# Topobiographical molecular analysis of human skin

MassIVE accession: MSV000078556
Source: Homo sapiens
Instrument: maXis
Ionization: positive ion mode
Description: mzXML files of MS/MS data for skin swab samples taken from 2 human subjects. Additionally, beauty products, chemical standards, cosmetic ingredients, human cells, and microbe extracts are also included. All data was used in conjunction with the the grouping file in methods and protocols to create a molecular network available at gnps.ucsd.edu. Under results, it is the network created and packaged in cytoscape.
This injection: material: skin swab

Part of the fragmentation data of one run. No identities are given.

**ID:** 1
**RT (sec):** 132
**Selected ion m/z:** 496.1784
| Product m/z | height |
| :--- | :--- |
| 185.0781 | 1000 |
| 281.0964 | 363 |
| 170.0552 | 316 |
| 153.0549 | 218 |
| 263.0830 | 154 |
| 251.1222 | 145 |
| 293.0984 | 141 |
| 125.0578 | 137 |
| 154.0624 | 128 |
| 196.0698 | 107 |
END

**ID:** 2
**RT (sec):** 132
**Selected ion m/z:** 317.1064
| Product m/z | height |
| :--- | :--- |
| 149.0583 | 1000 |
| 105.0321 | 308 |
| 177.0862 | 207 |
| 171.0974 | 123 |
| 315.1601 | 89 |
| 151.0612 | 77 |
| 197.0781 | 72 |
| 150.0649 | 67 |
| 236.0947 | 65 |
| 178.1026 | 62 |
END

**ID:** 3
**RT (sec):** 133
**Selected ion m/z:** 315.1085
| Product m/z | height |
| :--- | :--- |
| 149.0572 | 1000 |
| 105.0325 | 285 |
| 177.0874 | 140 |
| 150.0593 | 97 |
| 313.1572 | 72 |
| 178.0876 | 70 |
| 153.0198 | 68 |
| 263.0882 | 64 |
| 106.0338 | 60 |
| 102.0471 | 56 |
END

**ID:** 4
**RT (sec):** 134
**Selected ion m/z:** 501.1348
| Product m/z | height |
| :--- | :--- |
| 498.1465 | 1000 |
| 406.1197 | 321 |
| 499.1483 | 278 |
| 185.0751 | 230 |
| 154.0609 | 155 |
| 372.1229 | 155 |
| 153.0248 | 144 |
| 301.0379 | 144 |
| 415.0891 | 144 |
| 453.1277 | 139 |
END

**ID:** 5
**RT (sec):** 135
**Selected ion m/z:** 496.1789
| Product m/z | height |
| :--- | :--- |
| 185.0776 | 1000 |
| 227.0874 | 398 |
| 209.0779 | 337 |
| 153.0528 | 279 |
| 281.0972 | 260 |
| 317.1190 | 244 |
| 197.0789 | 198 |
| 299.1084 | 168 |
| 133.0461 | 163 |
| 125.0597 | 149 |
END

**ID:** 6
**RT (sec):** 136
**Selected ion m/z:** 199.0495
| Product m/z | height |
| :--- | :--- |
| 140.0456 | 1000 |
| 155.0682 | 399 |
| 181.0445 | 290 |
| 123.0417 | 225 |
| 181.0851 | 217 |
| 141.0489 | 185 |
| 167.0312 | 129 |
| 182.0563 | 113 |
| 125.0228 | 110 |
| 156.0717 | 102 |
END

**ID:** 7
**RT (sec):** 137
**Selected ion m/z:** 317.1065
| Product m/z | height |
| :--- | :--- |
| 149.0581 | 1000 |
| 105.0323 | 490 |
| 150.0621 | 198 |
| 178.0919 | 93 |
| 151.0614 | 91 |
| 177.0879 | 91 |
| 106.0345 | 88 |
| 123.0443 | 74 |
| 125.0571 | 69 |
| 197.0777 | 69 |
END

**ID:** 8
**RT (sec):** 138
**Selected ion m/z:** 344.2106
| Product m/z | height |
| :--- | :--- |
| 163.0732 | 1000 |
| 105.0319 | 583 |
| 327.1998 | 164 |
| 164.0744 | 156 |
| 153.0556 | 51 |
| 133.0824 | 47 |
| 213.0477 | 46 |
| 177.0799 | 44 |
| 108.0786 | 38 |
| 181.0786 | 38 |
END

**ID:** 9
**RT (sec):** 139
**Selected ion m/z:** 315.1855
| Product m/z | height |
| :--- | :--- |
| 149.0582 | 1000 |
| 105.0310 | 366 |
| 177.0884 | 139 |
| 150.0605 | 136 |
| 313.1580 | 64 |
| 112.0855 | 56 |
| 254.9192 | 50 |
| 313.2112 | 50 |
| 223.0760 | 46 |
| 224.0659 | 44 |
END

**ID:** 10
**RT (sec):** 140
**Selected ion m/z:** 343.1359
| Product m/z | height |
| :--- | :--- |
| 163.0740 | 1000 |
| 105.0317 | 380 |
| 164.0778 | 178 |
| 222.0803 | 72 |
| 208.1027 | 57 |
| 197.9645 | 51 |
| 116.9811 | 46 |
| 147.1187 | 46 |
| 245.0710 | 44 |
| 225.0670 | 41 |
END

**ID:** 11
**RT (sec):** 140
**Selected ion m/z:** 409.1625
| Product m/z | height |
| :--- | :--- |
| 296.1082 | 1000 |
| 227.0668 | 969 |
| 302.1082 | 938 |
| 111.0481 | 844 |
| 193.0912 | 813 |
| 280.9963 | 813 |
| 281.0696 | 813 |
| 407.1667 | 813 |
| 249.0649 | 781 |
| 269.0808 | 750 |
END

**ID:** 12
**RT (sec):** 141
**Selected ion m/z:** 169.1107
| Product m/z | height |
| :--- | :--- |
| 152.1050 | 1000 |
| 124.1093 | 154 |
| 153.1090 | 135 |
| 107.0852 | 99 |
| 134.0941 | 99 |
| 128.1027 | 94 |
| 167.0662 | 82 |
| 107.0455 | 80 |
| 94.0617 | 67 |
| 160.0690 | 60 |
END

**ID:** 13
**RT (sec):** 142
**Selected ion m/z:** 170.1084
| Product m/z | height |
| :--- | :--- |
| 152.1051 | 1000 |
| 153.1089 | 182 |
| 128.1052 | 95 |
| 124.1103 | 94 |
| 134.0942 | 51 |
| 109.0617 | 49 |
| 159.0445 | 33 |
| 147.0682 | 32 |
| 123.0223 | 31 |
| 128.0204 | 28 |
END

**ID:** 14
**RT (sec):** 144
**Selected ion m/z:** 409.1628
| Product m/z | height |
| :--- | :--- |
| 268.0793 | 1000 |
| 124.0357 | 962 |
| 250.0690 | 679 |
| 133.1042 | 585 |
| 271.1099 | 547 |
| 373.1244 | 547 |
| 251.0530 | 509 |
| 335.0823 | 509 |
| 370.0240 | 472 |
| 177.0862 | 453 |
END

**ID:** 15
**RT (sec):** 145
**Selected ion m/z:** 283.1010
| Product m/z | height |
| :--- | :--- |
| 281.1362 | 1000 |
| 265.1388 | 600 |
| 103.0537 | 567 |
| 125.0960 | 422 |
| 226.0463 | 344 |
| 223.0938 | 333 |
| 166.0654 | 322 |
| 174.0739 | 311 |
| 163.0763 | 300 |
| 141.0550 | 289 |
END

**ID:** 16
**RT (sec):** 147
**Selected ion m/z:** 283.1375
| Product m/z | height |
| :--- | :--- |
| 265.1385 | 1000 |
| 281.1309 | 582 |
| 243.2249 | 318 |
| 229.1267 | 248 |
| 281.0993 | 248 |
| 205.1905 | 233 |
| 125.0971 | 209 |
| 138.0371 | 209 |
| 136.1170 | 194 |
| 199.9697 | 194 |
END

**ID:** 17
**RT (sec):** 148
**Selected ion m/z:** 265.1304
| Product m/z | height |
| :--- | :--- |
| 193.0843 | 1000 |
| 247.1282 | 517 |
| 187.1090 | 381 |
| 175.0722 | 375 |
| 111.0415 | 364 |
| 105.0690 | 329 |
| 211.1090 | 308 |
| 159.0767 | 286 |
| 201.1234 | 263 |
| 189.0889 | 217 |
END

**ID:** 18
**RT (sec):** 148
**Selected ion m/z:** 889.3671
| Product m/z | height |
| :--- | :--- |
| 265.1407 | 1000 |
| 445.2045 | 350 |
| 266.1449 | 219 |
| 193.0850 | 184 |
| 247.1303 | 141 |
| 199.1108 | 113 |
| 283.1501 | 112 |
| 217.1221 | 91 |
| 446.2066 | 81 |
| 267.1476 | 73 |
END

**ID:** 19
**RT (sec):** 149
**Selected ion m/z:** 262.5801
| Product m/z | height |
| :--- | :--- |
| 251.0824 | 1000 |
| 260.1832 | 373 |
| 98.9716 | 308 |
| 111.0431 | 267 |
| 175.0727 | 251 |
| 260.0905 | 231 |
| 242.0799 | 219 |
| 159.1133 | 190 |
| 247.1303 | 190 |
| 189.0882 | 178 |
END

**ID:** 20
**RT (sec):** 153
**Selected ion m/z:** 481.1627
| Product m/z | height |
| :--- | :--- |
| 137.0585 | 1000 |
| 315.1197 | 709 |
| 285.1123 | 372 |
| 316.1223 | 302 |
| 297.1118 | 268 |
| 327.1189 | 199 |
| 337.1033 | 179 |
| 256.0664 | 164 |
| 115.0367 | 156 |
| 451.1722 | 147 |
END

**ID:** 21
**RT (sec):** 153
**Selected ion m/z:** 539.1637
| Product m/z | height |
| :--- | :--- |
| 337.1019 | 1000 |
| 507.5004 | 644 |
| 498.4918 | 563 |
| 499.0231 | 437 |
| 480.4854 | 425 |
| 225.1068 | 402 |
| 239.1204 | 357 |
| 169.0482 | 310 |
| 360.9401 | 310 |
| 362.1422 | 310 |
END

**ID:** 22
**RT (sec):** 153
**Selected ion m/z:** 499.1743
| Product m/z | height |
| :--- | :--- |
| 271.0927 | 1000 |
| 137.0580 | 729 |
| 327.1163 | 200 |
| 165.0691 | 183 |
| 122.0356 | 162 |
| 272.1005 | 154 |
| 285.1148 | 154 |
| 365.1379 | 150 |
| 153.0699 | 146 |
| 167.0662 | 146 |
END

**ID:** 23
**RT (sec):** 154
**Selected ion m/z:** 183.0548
| Product m/z | height |
| :--- | :--- |
| 123.0425 | 1000 |
| 155.0684 | 633 |
| 140.0453 | 416 |
| 95.0473 | 289 |
| 156.0703 | 180 |
| 97.0272 | 121 |
| 124.0462 | 110 |
| 181.0481 | 83 |
| 125.0201 | 57 |
| 135.0379 | 48 |
END

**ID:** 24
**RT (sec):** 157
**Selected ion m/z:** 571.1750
| Product m/z | height |
| :--- | :--- |
| 181.0472 | 1000 |
| 337.1030 | 465 |
| 343.0970 | 314 |
| 365.1386 | 229 |
| 569.1958 | 208 |
| 295.1167 | 188 |
| 325.0932 | 184 |
| 239.0885 | 171 |
| 321.1530 | 155 |
| 292.1289 | 151 |
END

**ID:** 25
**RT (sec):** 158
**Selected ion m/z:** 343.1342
| Product m/z | height |
| :--- | :--- |
| 163.0734 | 1000 |
| 105.0313 | 575 |
| 164.0742 | 168 |
| 106.0347 | 82 |
| 181.0437 | 76 |
| 341.0920 | 40 |
| 341.1941 | 40 |
| 97.0643 | 35 |
| 185.1598 | 34 |
| 197.1318 | 33 |
END

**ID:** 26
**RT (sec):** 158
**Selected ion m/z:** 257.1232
| Product m/z | height |
| :--- | :--- |
| 163.0752 | 1000 |
| 99.0415 | 952 |
| 111.0781 | 952 |
| 237.1526 | 659 |
| 241.0384 | 659 |
| 125.0615 | 634 |
| 197.0396 | 634 |
| 122.0692 | 610 |
| 143.0264 | 610 |
| 190.9889 | 610 |
END

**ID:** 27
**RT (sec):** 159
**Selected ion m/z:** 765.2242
| Product m/z | height |
| :--- | :--- |
| 365.1343 | 1000 |
| 266.1039 | 897 |
| 603.2018 | 846 |
| 402.1617 | 795 |
| 169.0378 | 769 |
| 185.0407 | 769 |
| 330.0895 | 743 |
| 440.1319 | 743 |
| 275.0556 | 718 |
| 163.0737 | 692 |
END

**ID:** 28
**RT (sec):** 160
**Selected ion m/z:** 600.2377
| Product m/z | height |
| :--- | :--- |
| 249.1093 | 1000 |
| 267.1199 | 459 |
| 250.1127 | 215 |
| 159.0782 | 96 |
| 251.1240 | 89 |
| 187.0723 | 80 |
| 204.0754 | 64 |
| 221.1139 | 54 |
| 231.0969 | 46 |
| 268.1264 | 42 |
END

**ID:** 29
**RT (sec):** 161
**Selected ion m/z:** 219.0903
| Product m/z | height |
| :--- | :--- |
| 189.0883 | 1000 |
| 201.0895 | 650 |
| 128.0587 | 414 |
| 115.0540 | 388 |
| 174.0648 | 367 |
| 129.0661 | 321 |
| 131.0473 | 291 |
| 158.0659 | 291 |
| 131.0842 | 249 |
| 155.0599 | 236 |
END

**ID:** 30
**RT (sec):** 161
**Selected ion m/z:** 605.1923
| Product m/z | height |
| :--- | :--- |
| 365.1355 | 1000 |
| 267.1198 | 430 |
| 261.1068 | 419 |
| 189.0469 | 398 |
| 337.1061 | 376 |
| 432.6518 | 312 |
| 249.1096 | 301 |
| 585.1654 | 301 |
| 366.1410 | 280 |
| 279.0897 | 269 |
END
